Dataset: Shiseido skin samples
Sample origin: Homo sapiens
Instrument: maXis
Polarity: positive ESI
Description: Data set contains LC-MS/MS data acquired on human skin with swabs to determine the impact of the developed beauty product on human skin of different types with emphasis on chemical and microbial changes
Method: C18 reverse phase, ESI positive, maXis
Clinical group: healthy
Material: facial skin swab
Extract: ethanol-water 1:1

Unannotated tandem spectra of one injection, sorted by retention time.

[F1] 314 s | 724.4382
# m/z (Th)	INTENSITY
101.0623	0.12
209.1380	0.09
221.1426	0.10
237.1799	0.10
268.2641	0.11
306.6660	0.09
355.2033	0.10
393.3018	0.32
411.2505	0.09
437.1945	1.00
438.1921	0.46
542.7849	0.09
552.9936	0.09
575.5769	0.09

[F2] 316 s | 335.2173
# m/z (Th)	INTENSITY
98.0333	0.06
117.0856	0.04
205.0803	0.02
255.1769	0.03
276.9856	0.03
279.1218	0.05
290.9029	0.03
293.1168	0.04
293.2502	0.03
295.0781	0.02
327.9698	0.02
333.1646	0.03
333.2009	0.23
335.2185	1.00

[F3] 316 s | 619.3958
# m/z (Th)	INTENSITY
103.0762	0.89
117.0903	0.24
131.1095	0.26
133.0867	1.00
143.0947	0.25
147.0996	0.90
161.1136	0.81
191.1245	0.30
206.1456	0.24
219.1356	0.23
219.1617	0.23
237.1678	0.23
616.3550	0.29
617.3186	0.26

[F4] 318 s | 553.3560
# m/z (Th)	INTENSITY
89.0611	0.28
103.0760	0.83
117.0901	1.00
131.1062	0.30
133.0883	0.66
147.1008	0.30
161.1202	0.36
173.0979	0.14
177.1102	0.35
178.1115	0.14
191.1311	0.26
205.1433	0.30
289.2026	0.17
551.3090	0.23

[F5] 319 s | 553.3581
# m/z (Th)	INTENSITY
87.0784	0.29
89.0614	0.55
101.1027	0.29
103.0752	0.73
117.0914	1.00
131.1082	0.62
133.0841	0.51
147.1021	0.68
202.1187	0.27
209.1297	0.29
311.2093	0.46
341.2169	0.25
527.0255	0.29
551.2960	0.31

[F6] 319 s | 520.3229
# m/z (Th)	INTENSITY
89.0610	0.12
103.0756	0.15
117.0938	0.10
131.1071	0.06
147.1003	0.11
151.0884	0.05
161.1154	0.10
489.2533	0.05
498.4942	0.12
507.5004	0.27
517.3182	0.11
517.8210	0.17
518.3409	0.10
520.3230	1.00

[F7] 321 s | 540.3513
# m/z (Th)	INTENSITY
103.0777	0.73
117.0915	0.91
131.1067	1.00
147.1019	0.68
175.1336	0.33
177.1128	0.37
191.1274	0.33
205.1388	0.35
222.1464	0.34
363.3415	0.30
404.2267	0.32
507.4958	0.32
521.3324	0.37
540.3452	0.38

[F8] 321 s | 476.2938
# m/z (Th)	INTENSITY
117.0912	0.22
161.1181	0.17
175.1342	0.06
191.1288	0.09
201.1376	0.10
226.9645	0.06
245.1386	0.08
267.0863	0.08
301.9072	0.08
376.2383	0.06
402.2512	0.06
435.8297	0.06
474.2700	0.07
476.2943	1.00

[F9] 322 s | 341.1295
# m/z (Th)	INTENSITY
99.1227	0.04
133.0692	0.04
169.0141	0.06
172.9391	0.14
189.1199	0.05
190.9544	0.18
208.9654	0.08
240.2304	0.07
241.1431	0.05
255.0994	0.05
261.1778	0.04
300.0628	0.05
323.1174	0.14
341.1295	1.00

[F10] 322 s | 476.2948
# m/z (Th)	INTENSITY
90.0660	0.10
117.0899	0.32
147.0993	0.13
161.1163	0.12
162.1259	0.11
203.1227	0.12
243.1211	0.12
260.8815	0.11
279.1109	0.10
344.2242	0.12
404.2352	0.11
473.2928	0.11
474.3218	0.12
476.2955	1.00

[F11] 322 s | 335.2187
# m/z (Th)	INTENSITY
147.0757	0.06
201.1293	0.14
217.0743	0.05
255.0104	0.09
263.0968	0.06
264.9177	0.08
269.0429	0.07
299.2629	0.09
317.2137	0.15
318.9379	0.07
331.2254	0.08
333.1983	0.09
335.2186	1.00

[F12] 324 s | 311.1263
# m/z (Th)	INTENSITY
95.0129	0.02
142.9418	0.07
180.0986	0.04
268.2638	0.15
293.2124	0.02
303.6706	0.05
311.1274	1.00

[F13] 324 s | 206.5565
# m/z (Th)	INTENSITY
105.0326	1.00
106.0410	0.12
160.9894	0.17
179.0020	0.22
197.0469	0.07
199.1250	0.02

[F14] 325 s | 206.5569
# m/z (Th)	INTENSITY
105.0339	1.00
179.0011	0.31
195.0514	0.41
197.0160	0.19

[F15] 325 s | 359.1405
# m/z (Th)	INTENSITY
129.0658	0.05
136.9208	0.06
149.0569	0.06
154.9320	0.19
172.9451	0.14
190.9531	0.21
208.9679	0.13
243.1728	0.05
305.1071	0.06
323.1171	0.08
331.2222	0.05
341.1298	1.00
357.0992	0.05
359.1405	0.60

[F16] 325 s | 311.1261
# m/z (Th)	INTENSITY
123.0788	0.05
144.9287	0.06
192.0702	0.08
200.0954	0.08
229.1900	0.04
233.1096	0.03
265.1583	0.06
268.2625	0.35
293.1466	0.05
294.1665	0.06
304.9569	0.04
309.1216	0.05
309.2029	0.06
311.1234	1.00

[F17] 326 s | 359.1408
# m/z (Th)	INTENSITY
132.1019	0.19
136.9200	0.08
149.0629	0.07
172.9432	0.14
190.9536	0.25
255.2316	0.06
305.1030	0.08
305.1234	0.09
323.1134	0.11
324.1397	0.10
341.1302	1.00
342.1354	0.16
343.1338	0.07
359.1389	0.70

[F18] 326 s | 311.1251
# m/z (Th)	INTENSITY
142.9411	0.15
169.0607	0.06
223.0678	0.07
225.0843	0.06
233.0975	0.07
237.0904	0.29
251.1202	0.12
265.1673	0.06
268.2625	0.06
268.2924	0.09
278.1366	0.07
293.1518	0.32
293.2145	0.10
311.1249	1.00

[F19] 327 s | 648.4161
# m/z (Th)	INTENSITY
89.0643	0.39
103.0751	1.00
117.0898	0.45
131.1055	0.25
147.0984	0.30
148.1039	0.26
161.1181	0.44
177.1118	0.43
191.1250	0.23
235.1545	0.24
249.1674	0.23
260.1622	0.28
337.1057	0.49
461.2716	0.23

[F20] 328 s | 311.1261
# m/z (Th)	INTENSITY
142.9371	0.14
160.9469	0.14
213.0901	0.16
220.1359	0.12
235.0714	0.12
237.0950	0.13
246.1056	0.12
261.9143	0.13
266.9262	0.11
270.9117	0.13
292.9073	0.18
293.1518	0.76
293.1934	0.14
311.1248	1.00

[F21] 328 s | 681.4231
# m/z (Th)	INTENSITY
103.0822	0.07
117.0909	0.09
147.1009	0.14
161.1177	0.13
179.1319	0.06
261.1711	0.06
323.1801	0.05
385.2260	0.06
553.7602	0.06
591.3666	0.07
662.7365	0.05
678.9366	0.17
679.4572	0.15
681.4210	1.00

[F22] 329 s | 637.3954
# m/z (Th)	INTENSITY
103.0738	0.09
117.0895	0.17
133.0854	0.10
148.1037	0.04
161.1187	0.05
177.1125	0.05
205.1438	0.04
283.2174	0.04
461.2731	0.04
634.3936	0.06
634.9077	0.12
635.0175	0.04
635.4178	0.04
637.3945	1.00

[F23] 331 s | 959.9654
# m/z (Th)	INTENSITY
132.1000	0.11
314.0090	0.18
330.7914	0.11
353.1536	0.11
356.8409	0.14
597.7057	0.12
643.9989	0.11
674.0327	0.16
723.8525	0.13
752.5716	0.16
766.6180	0.15
820.5261	0.13
830.8333	0.14
959.9629	1.00

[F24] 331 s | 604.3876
# m/z (Th)	INTENSITY
103.0778	0.84
117.0928	0.83
131.1091	0.68
133.0871	1.00
134.0884	0.37
147.1021	0.47
161.1130	0.37
173.1037	0.35
191.1268	0.48
193.1367	0.36
224.1282	0.61
238.1421	0.38
450.4842	0.37
513.0938	0.49

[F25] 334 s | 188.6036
# m/z (Th)	INTENSITY
132.9770	0.27
144.0672	0.29
147.0309	0.27
150.0736	0.28
150.9906	0.25
152.9469	0.04
159.0826	0.26
168.0616	0.26
168.0909	0.26
170.9632	0.19
171.0662	0.18
177.0961	1.00

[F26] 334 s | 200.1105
# m/z (Th)	INTENSITY
114.9701	0.14
120.0496	0.20
141.9640	0.27
159.0830	0.46
159.1897	0.14
168.0947	0.41
169.0060	0.43
171.9674	0.07
177.0957	0.39
183.1339	0.11
185.0814	0.18
186.1019	1.00
193.0839	0.22
197.0995	0.25

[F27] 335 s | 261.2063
# m/z (Th)	INTENSITY
83.0964	0.29
84.0897	0.24
97.0989	0.52
111.1163	1.00
112.1172	0.26
125.1264	0.31
147.0793	0.38
153.0993	0.31
167.1949	0.40
185.1127	0.04
241.9747	0.21
245.0667	0.31

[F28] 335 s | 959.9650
# m/z (Th)	INTENSITY
178.1114	0.07
241.1638	0.10
247.9315	0.10
317.1670	0.08
322.2665	0.08
533.6187	0.09
543.4974	0.07
570.7999	0.09
587.6646	0.09
589.2227	0.07
728.9053	0.08
872.8591	0.07
956.7742	0.07
959.9700	1.00

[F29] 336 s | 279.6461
# m/z (Th)	INTENSITY
135.1113	0.54
174.9736	0.41
184.0744	1.00
191.9455	0.50
194.9044	0.47
201.0277	0.33
222.1214	0.29
224.9099	0.30
228.9748	0.41
236.8870	0.33
240.1653	0.29
241.1019	0.36
264.0797	0.45
271.1331	0.34

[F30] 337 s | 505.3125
# m/z (Th)	INTENSITY
103.0742	0.54
117.0877	0.27
145.1241	0.22
201.1311	0.24
232.1157	0.24
235.1488	0.22
271.1501	0.24
339.9101	0.28
398.8575	0.34
418.9703	0.22
435.2704	0.19
461.2729	0.20
494.8183	0.22
505.3183	1.00

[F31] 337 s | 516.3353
# m/z (Th)	INTENSITY
102.0646	0.38
117.0952	0.36
133.0866	0.62
161.1168	0.72
177.1106	0.37
184.0702	1.00
191.1022	0.35
198.1359	0.37
203.0599	0.38
294.8292	0.40
330.9967	0.37
500.8060	0.44
508.0127	0.36
514.3010	0.72

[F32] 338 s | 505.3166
# m/z (Th)	INTENSITY
101.0604	0.18
103.0752	0.24
115.0761	0.18
125.0244	0.22
196.1034	0.18
237.7955	0.19
264.1721	0.19
284.8564	0.22
389.8799	0.26
428.8134	0.22
502.3045	0.19
502.8312	0.18
503.3176	0.22
505.3200	1.00

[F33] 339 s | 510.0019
# m/z (Th)	INTENSITY
103.0735	0.39
164.1296	0.20
191.1229	0.23
383.2104	0.23
400.2183	0.23
411.4962	0.25
418.2743	0.24
423.9533	0.27
444.9561	0.22
451.9590	0.31
492.1312	0.29
498.4931	0.35
507.5026	1.00
508.0018	0.42

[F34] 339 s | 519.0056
# m/z (Th)	INTENSITY
188.0875	0.29
305.0049	0.23
341.1158	0.29
395.9777	0.28
409.7999	0.24
417.0071	0.22
423.1261	0.27
433.8263	0.33
433.9388	0.21
441.4865	0.32
454.0494	0.24
498.4984	0.42
507.4970	1.00
515.7475	0.30

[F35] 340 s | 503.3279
# m/z (Th)	INTENSITY
117.0900	0.83
131.1075	1.00
147.0963	0.50
160.0719	0.49
192.1273	0.49
199.0944	0.52
229.1243	0.73
333.3518	0.63
355.8291	0.46
360.7809	0.50
368.8878	0.99
398.9356	0.71
424.1443	0.62
503.3302	0.46

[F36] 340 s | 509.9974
# m/z (Th)	INTENSITY
173.0779	0.24
197.0915	0.24
243.2063	0.28
283.1265	0.26
349.1545	0.26
391.2000	0.28
411.7492	0.26
425.8387	0.24
480.0155	0.25
480.7965	0.34
498.4919	0.75
498.9863	0.45
507.4950	1.00
508.0087	0.28

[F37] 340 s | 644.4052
# m/z (Th)	INTENSITY
103.0740	0.33
117.0895	0.08
161.1207	0.24
165.1074	0.09
177.1093	0.12
198.1291	0.09
218.1146	0.08
329.3426	0.08
346.3861	0.08
435.2578	0.08
569.2277	0.08
641.3887	0.12
641.9139	0.29
644.4033	1.00

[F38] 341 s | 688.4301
# m/z (Th)	INTENSITY
179.1269	0.10
193.1443	0.10
221.1330	0.11
227.2025	0.11
280.1795	0.10
385.9241	0.12
403.6776	0.11
520.2993	0.11
561.7640	0.11
584.7961	0.11
667.0787	0.11
685.9437	0.13
686.4235	0.18
688.4223	1.00

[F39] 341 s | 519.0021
# m/z (Th)	INTENSITY
103.0717	0.08
104.1089	0.24
184.0733	1.00
252.0587	0.05
263.2363	0.06
335.1367	0.05
475.8261	0.05
498.4965	0.08
502.3259	0.10
507.5012	0.29
507.9981	0.09
508.1120	0.05
517.0162	0.05
517.3851	0.08

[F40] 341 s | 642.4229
# m/z (Th)	INTENSITY
87.0443	0.28
89.0605	0.39
103.0748	0.80
117.0948	0.43
131.1057	0.48
161.1120	0.32
175.1012	0.28
175.1335	0.33
177.1156	0.31
204.1399	0.30
249.1599	0.33
401.8430	0.33
425.8432	0.31
642.4289	1.00

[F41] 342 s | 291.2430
# m/z (Th)	INTENSITY
95.0955	0.19
123.1159	0.23
133.1031	0.20
141.1207	0.30
161.1322	0.27
211.9547	0.24
226.0418	0.21
240.0938	0.19
248.9385	0.21
253.0779	0.23
258.1229	0.22
268.9099	0.21
289.1438	0.37
291.2428	1.00

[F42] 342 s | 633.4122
# m/z (Th)	INTENSITY
87.0804	0.30
103.0752	0.86
117.0935	0.51
131.1076	1.00
147.1027	0.37
161.1185	0.42
187.1127	0.36
191.1260	0.27
477.8509	0.28
527.8251	0.29
589.2952	0.31
630.3755	0.28
631.3812	0.35
631.8573	0.51

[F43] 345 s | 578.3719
# m/z (Th)	INTENSITY
117.0938	0.10
161.1222	0.11
165.0999	0.08
205.1362	0.08
260.1671	0.08
279.1200	0.09
370.1914	0.08
387.2470	0.09
393.7336	0.08
575.3457	0.24
575.8898	0.08
576.3596	0.17
576.3857	0.12
578.3640	1.00

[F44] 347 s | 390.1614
# m/z (Th)	INTENSITY
136.9224	0.25
180.8934	0.19
223.1397	0.17
245.0698	0.34
261.1731	0.23
279.1873	0.17
305.1982	0.65
329.6858	0.21
360.7064	0.19
367.1482	1.00
367.6512	0.20
370.8789	0.22
381.0375	0.17
385.1571	0.88

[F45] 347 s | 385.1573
# m/z (Th)	INTENSITY
223.1384	0.05
241.1485	0.10
243.1633	0.09
259.1595	0.07
261.1782	0.12
279.1852	0.07
287.1908	0.31
305.1967	0.26
349.1326	0.06
367.1487	0.83
368.1479	0.11
369.1430	0.09
383.3260	0.05
385.1575	1.00

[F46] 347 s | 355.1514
# m/z (Th)	INTENSITY
142.9353	0.17
154.9186	0.04
160.9517	0.13
173.1028	0.07
214.0999	0.03
263.2445	0.02
294.1706	0.05
312.9218	0.05
319.1225	0.04
333.0919	0.03
334.8460	0.01
338.6744	0.05
353.2633	0.04
355.1517	1.00

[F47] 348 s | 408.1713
# m/z (Th)	INTENSITY
241.1588	0.24
254.1560	0.22
261.1709	0.20
269.1835	0.26
288.2058	0.15
303.1638	0.36
304.1653	0.23
319.1503	0.20
367.1433	0.64
376.1543	0.18
383.1219	0.15
385.1567	1.00
385.2397	0.19
386.1660	0.21

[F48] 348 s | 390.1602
# m/z (Th)	INTENSITY
192.8786	0.27
223.1366	0.32
225.1542	0.19
247.1622	0.16
261.1686	0.25
287.1866	0.18
305.1991	0.18
352.1307	0.19
367.1430	0.44
368.1500	0.30
371.0220	0.16
376.1524	0.31
385.1564	1.00
388.2449	0.17

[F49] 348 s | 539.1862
# m/z (Th)	INTENSITY
103.0731	0.17
121.0880	0.16
131.1067	0.14
161.1175	0.24
220.1533	0.17
261.1361	0.19
294.2137	0.17
337.2241	0.13
339.0213	0.16
367.1513	0.17
492.2364	0.14
502.3198	0.19
507.5003	0.14
539.1890	1.00

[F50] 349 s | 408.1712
# m/z (Th)	INTENSITY
217.1218	0.15
243.1658	0.26
260.0075	0.13
269.1816	0.23
303.1593	0.17
305.2020	0.13
322.1820	0.20
333.1526	0.13
344.1867	0.14
350.9758	0.14
367.1459	1.00
385.1549	0.53
386.1599	0.23
406.2812	0.17

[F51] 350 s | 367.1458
# m/z (Th)	INTENSITY
195.0646	0.22
230.9308	0.17
241.1475	0.28
243.1613	0.19
247.0222	0.17
261.1744	0.48
269.1827	0.19
279.1848	0.34
287.1864	0.73
288.1959	0.19
305.1969	0.68
331.2080	0.20
343.1580	0.17
367.1455	1.00

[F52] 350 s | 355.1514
# m/z (Th)	INTENSITY
160.9503	0.08
182.0910	0.11
241.2061	0.05
242.9741	0.06
253.2314	0.13
263.2386	0.07
275.2028	0.08
284.1487	0.10
311.9177	0.09
338.9155	0.09
349.2434	0.08
353.1961	0.06
355.1505	1.00

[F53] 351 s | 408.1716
# m/z (Th)	INTENSITY
101.0650	0.65
113.0604	0.47
225.0045	0.48
232.9751	0.46
243.1571	0.46
255.1927	0.48
258.9829	0.48
287.1862	0.62
303.8376	0.54
367.1447	1.00
385.1668	0.49
386.1559	0.47
405.1785	0.48
406.1722	0.51

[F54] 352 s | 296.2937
# m/z (Th)	INTENSITY
151.1091	0.18
171.1197	0.10
186.1108	0.20
230.9275	0.10
273.1313	0.09
279.9038	0.21
296.2965	1.00

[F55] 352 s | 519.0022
# m/z (Th)	INTENSITY
117.0878	0.15
242.0028	0.15
254.9106	0.23
374.0280	0.17
376.0109	0.15
417.1485	0.17
451.4791	0.15
458.4637	0.16
498.4845	0.26
507.4912	1.00
508.5321	0.17
517.3298	0.76
517.4109	0.20
517.5013	0.17

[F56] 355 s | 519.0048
# m/z (Th)	INTENSITY
104.1049	0.16
184.0734	0.12
207.0559	0.13
225.0625	0.12
300.9338	0.13
309.2722	0.11
395.4872	0.15
451.4896	0.17
472.2685	0.12
480.9964	0.20
498.4965	0.20
507.4977	0.44
507.9986	0.20
517.3346	1.00

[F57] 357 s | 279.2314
# m/z (Th)	INTENSITY
95.0853	0.19
104.1064	0.18
137.1328	0.13
162.1325	0.22
163.1471	0.17
184.0746	0.23
188.1542	0.21
204.1465	0.17
223.1629	0.14
240.1005	0.41
261.2259	0.25
262.1766	0.23
268.9031	0.15
279.2312	1.00

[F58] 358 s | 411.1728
# m/z (Th)	INTENSITY
241.1456	0.11
243.1631	0.08
259.1579	0.11
261.1767	0.09
269.1817	0.05
279.1825	0.07
287.1907	0.08
313.2038	0.06
331.2154	0.47
332.2185	0.07
349.2275	0.13
393.1587	0.18
395.1928	0.06
411.1719	1.00

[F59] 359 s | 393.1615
# m/z (Th)	INTENSITY
191.0136	0.34
227.0085	0.35
227.1266	0.33
243.1652	0.47
259.1596	0.38
260.1569	0.47
262.9874	0.33
270.1850	0.33
287.1837	0.61
297.2385	1.00
305.1942	0.37
331.2160	0.77
377.1896	0.43
393.1642	0.52

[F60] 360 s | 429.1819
# m/z (Th)	INTENSITY
243.1574	0.06
259.1599	0.08
261.1760	0.06
279.1887	0.09
287.1891	0.16
313.2058	0.08
314.2129	0.09
331.2139	0.22
393.1636	0.26
411.1263	0.08
411.1757	1.00
412.1728	0.09
413.1718	0.12
429.1830	0.33

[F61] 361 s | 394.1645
# m/z (Th)	INTENSITY
243.1622	0.30
279.1825	0.28
279.3278	0.27
287.1891	0.41
297.2372	1.00
305.2033	0.35
313.2035	0.59
329.1275	0.27
329.1968	0.24
331.2099	0.43
349.2255	0.45
353.2042	0.32
360.8730	0.20
373.0106	0.20

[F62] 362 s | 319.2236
# m/z (Th)	INTENSITY
162.0020	0.29
205.9200	0.34
271.1660	0.12
298.9054	0.05
299.1945	0.04
299.8897	0.21
300.9247	0.17
301.2164	0.16
308.3843	0.19
312.0431	0.25
317.2105	0.50
319.2210	1.00

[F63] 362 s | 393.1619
# m/z (Th)	INTENSITY
165.0565	0.17
262.1788	0.16
279.0468	0.29
287.1969	0.33
297.2404	1.00
298.2354	0.28
316.6607	0.31
326.8867	0.23
331.2097	0.18
349.2291	0.20
351.1869	0.23
365.3958	0.23
377.2079	0.38
391.2194	0.45

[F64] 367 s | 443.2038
# m/z (Th)	INTENSITY
89.0621	0.01
142.9393	0.03
177.1085	0.01
195.1201	0.04
257.2467	0.02
339.2503	0.01
363.2525	0.03
363.3116	0.22
364.3128	0.03
412.1502	0.01
412.1898	0.01
437.1819	0.04
441.2589	0.01
443.2047	1.00

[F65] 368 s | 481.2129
# m/z (Th)	INTENSITY
241.1468	0.03
243.1640	0.11
259.1655	0.02
261.1709	0.07
269.1824	0.02
277.1702	0.03
287.1880	0.11
313.2022	0.04
331.2160	0.05
357.2269	0.08
375.2393	0.12
401.2553	0.10
419.2642	0.11
481.2129	1.00

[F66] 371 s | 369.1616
# m/z (Th)	INTENSITY
134.1053	0.09
137.0950	0.11
154.9288	0.13
190.9576	0.18
208.9729	0.13
210.8846	0.09
212.8997	0.16
232.9946	0.10
263.0937	0.10
308.2173	0.10
317.1617	0.11
333.1497	0.12
351.1450	0.15
369.1609	1.00

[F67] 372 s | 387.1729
# m/z (Th)	INTENSITY
136.9219	0.14
172.9393	0.07
190.9516	0.09
208.9608	0.11
289.2049	0.08
314.8583	0.05
344.8872	0.09
347.8860	0.05
349.0028	0.08
369.1601	1.00
369.4253	0.07
370.1643	0.17
381.1319	0.06
387.1711	0.58

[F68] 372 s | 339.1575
# m/z (Th)	INTENSITY
142.9359	0.15
144.9372	0.07
197.1164	0.09
234.9061	0.07
271.0994	0.07
280.1349	0.06
287.1507	0.08
290.8932	0.07
293.8728	0.09
296.2985	0.33
319.0233	0.08
322.3111	0.04
337.1070	0.29
339.1572	1.00

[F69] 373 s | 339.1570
# m/z (Th)	INTENSITY
111.1181	0.14
142.9386	0.15
191.9410	0.11
233.1784	0.09
241.1448	0.13
264.9193	0.12
296.0451	0.07
296.2970	0.35
310.0863	0.07
314.1068	0.12
314.1384	0.06
337.1039	0.43
337.2331	0.15
339.1587	1.00

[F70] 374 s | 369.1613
# m/z (Th)	INTENSITY
128.0053	0.41
136.9242	0.44
190.9634	0.54
203.1862	0.30
206.9725	0.39
208.9637	0.46
261.1018	0.38
273.1945	0.30
275.9409	0.38
307.2186	0.38
347.1922	0.43
351.1820	0.64
367.2107	0.40
369.1652	1.00

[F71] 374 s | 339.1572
# m/z (Th)	INTENSITY
142.9343	0.08
173.1207	0.23
187.1493	0.22
284.8846	0.13
285.0642	0.08
296.2909	0.97
297.0651	0.14
323.2577	0.16
324.9083	0.15
332.7044	0.22
337.1008	0.15
339.1606	1.00

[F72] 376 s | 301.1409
# m/z (Th)	INTENSITY
93.0701	1.00
255.1512	0.94
256.2227	0.53
258.8806	0.63
267.1629	0.82
275.1573	0.96
275.3163	1.00
277.1883	0.83

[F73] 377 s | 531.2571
# m/z (Th)	INTENSITY
133.0882	0.02
177.1094	0.03
210.1163	0.02
257.2655	0.02
378.8665	0.02
411.3121	0.04
412.3042	0.02
451.3040	0.02
451.3629	0.08
507.5007	0.03
529.2385	0.04
529.3181	0.02
529.3411	0.02
531.2574	1.00

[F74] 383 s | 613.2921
# m/z (Th)	INTENSITY
233.0738	0.06
251.0787	0.12
259.0856	0.05
261.1771	0.05
269.1709	0.06
277.1017	0.10
375.2437	0.08
419.2631	0.04
445.2870	0.10
489.3101	0.06
533.3361	0.14
534.3414	0.06
611.3457	0.05
613.2919	1.00

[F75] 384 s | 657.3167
# m/z (Th)	INTENSITY
233.0688	0.09
251.0821	0.05
277.0971	0.05
309.3653	0.03
375.2384	0.04
419.8347	0.03
533.3375	0.04
561.3973	0.76
562.4069	0.19
577.3567	0.20
578.3682	0.03
622.3004	0.03
654.6232	0.04
657.3207	1.00

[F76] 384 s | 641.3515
# m/z (Th)	INTENSITY
89.0607	0.10
183.1149	0.04
255.2301	0.05
284.1343	0.05
327.2015	0.04
430.3069	0.04
540.4312	0.03
557.4439	0.05
561.3943	1.00
562.3976	0.56
563.4001	0.09
564.3929	0.04
588.6015	0.04
639.4111	0.16

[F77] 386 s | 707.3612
# m/z (Th)	INTENSITY
133.0869	0.05
239.1521	0.04
277.0942	0.06
331.1512	0.04
432.9464	0.04
506.4773	0.05
537.2982	0.03
548.2621	0.03
587.4107	0.11
588.4255	0.13
607.4504	0.04
627.4716	0.07
703.9577	0.04
707.3651	1.00

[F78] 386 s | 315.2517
# m/z (Th)	INTENSITY
112.1173	0.27
121.1026	0.94
135.1244	0.40
149.0643	0.50
150.0636	0.30
157.1197	0.25
168.1415	0.28
205.1992	0.81
223.2066	1.00
224.2150	0.28
241.2166	0.38
297.2375	0.39
306.9034	0.27
315.2491	0.69

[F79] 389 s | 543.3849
# m/z (Th)	INTENSITY
131.0732	0.43
133.0865	0.69
225.1079	0.52
227.2035	0.91
235.1327	0.39
265.1680	0.41
272.1963	0.45
391.8534	0.42
446.8609	0.44
450.2852	0.38
454.2556	0.44
473.3073	0.41
520.2996	0.91
543.3845	1.00

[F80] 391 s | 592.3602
# m/z (Th)	INTENSITY
133.0861	0.07
193.1236	0.04
205.1231	0.05
227.2005	0.26
228.2027	0.16
323.8762	0.05
355.3775	0.06
449.8279	0.05
464.2461	0.05
508.0967	0.05
589.3967	0.18
589.8854	0.22
590.3914	0.24
592.3594	1.00

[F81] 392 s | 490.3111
# m/z (Th)	INTENSITY
103.0787	0.27
133.0860	0.15
147.1021	0.15
227.1996	1.00
228.2024	0.08
284.1829	0.10
292.8213	0.08
301.1692	0.12
326.1506	0.09
436.2090	0.11
468.2625	0.08
487.3627	0.14
488.3557	0.16
490.3087	0.33

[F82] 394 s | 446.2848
# m/z (Th)	INTENSITY
85.0998	0.29
90.9763	0.25
113.1365	0.25
178.1691	0.22
183.0753	0.31
207.0496	0.23
227.2070	0.56
325.3593	0.22
395.1957	0.25
400.4621	0.22
429.3798	0.22
443.7802	0.24
444.3517	0.26
446.2890	1.00

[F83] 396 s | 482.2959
# m/z (Th)	INTENSITY
97.0675	0.20
181.0798	0.16
227.2002	0.98
250.0280	0.18
284.8528	0.15
292.3652	0.19
336.2255	0.26
397.1596	0.17
406.7984	0.16
407.2201	0.14
479.2854	0.17
479.8187	0.22
480.3351	0.21
482.2958	1.00

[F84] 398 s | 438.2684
# m/z (Th)	INTENSITY
182.1032	0.07
184.1785	0.09
213.1068	0.09
227.2000	0.97
253.1812	0.09
330.2668	0.09
336.1956	0.09
377.1698	0.09
395.1788	0.15
398.8187	0.10
413.1826	0.23
435.7582	0.16
436.2617	0.08
438.2694	1.00

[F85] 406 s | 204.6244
# m/z (Th)	INTENSITY
97.0618	0.25
112.9927	0.33
121.1000	0.35
131.0003	0.22
135.1164	0.30
149.0131	0.61
151.0416	0.31
161.9669	0.14
167.0238	0.59
169.1609	0.19
177.1609	0.18
188.0920	0.44
193.1140	0.27
202.1211	1.00

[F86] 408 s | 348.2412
# m/z (Th)	INTENSITY
81.0694	0.61
127.0752	0.49
203.1494	0.56
219.2112	1.00
237.2154	0.99
283.0942	0.48
284.8624	0.65
293.1753	0.92
311.2474	0.49
311.3569	0.57
312.1849	0.68
327.1641	0.55
329.2626	0.50
348.2452	0.65

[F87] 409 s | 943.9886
# m/z (Th)	INTENSITY
153.0533	0.07
297.0594	0.08
309.2726	0.10
333.2354	0.08
435.3353	0.08
555.7888	0.06
569.2982	0.06
590.7930	0.10
732.3773	0.07
893.5038	0.12
939.9151	0.07
941.6127	0.12
942.3270	0.07
943.9881	1.00

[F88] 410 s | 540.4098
# m/z (Th)	INTENSITY
104.0752	0.03
135.1462	0.03
217.1808	0.03
227.2003	1.00
228.2042	0.18
228.2291	0.03
229.2105	0.04
253.1976	0.03
269.2481	0.04
405.3071	0.03
478.3066	0.03
523.4155	0.07
532.9681	0.03
540.4094	0.46

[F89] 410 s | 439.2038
# m/z (Th)	INTENSITY
234.1202	0.09
241.1537	0.09
251.1708	0.15
261.1439	0.09
269.1756	0.25
289.2095	0.29
315.2134	0.19
359.2444	0.58
360.2507	0.20
377.2513	0.16
418.5034	0.10
421.1910	0.45
422.1978	0.16
439.2018	1.00

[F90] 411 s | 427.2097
# m/z (Th)	INTENSITY
142.9378	0.07
231.2136	0.03
239.1907	0.04
248.8764	0.06
281.1336	0.03
312.1350	0.03
323.1776	0.05
337.2651	0.03
370.8376	0.04
375.3182	0.04
409.2393	0.03
420.6818	0.03
425.0777	0.03
427.2082	1.00

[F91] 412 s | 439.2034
# m/z (Th)	INTENSITY
269.1814	0.16
271.1894	0.14
287.1892	0.13
289.2080	0.11
290.2112	0.18
315.2239	0.20
341.2364	0.14
359.2516	0.50
360.2481	0.17
377.2567	0.18
421.1944	0.37
422.1994	0.09
423.2008	0.10
439.2041	1.00
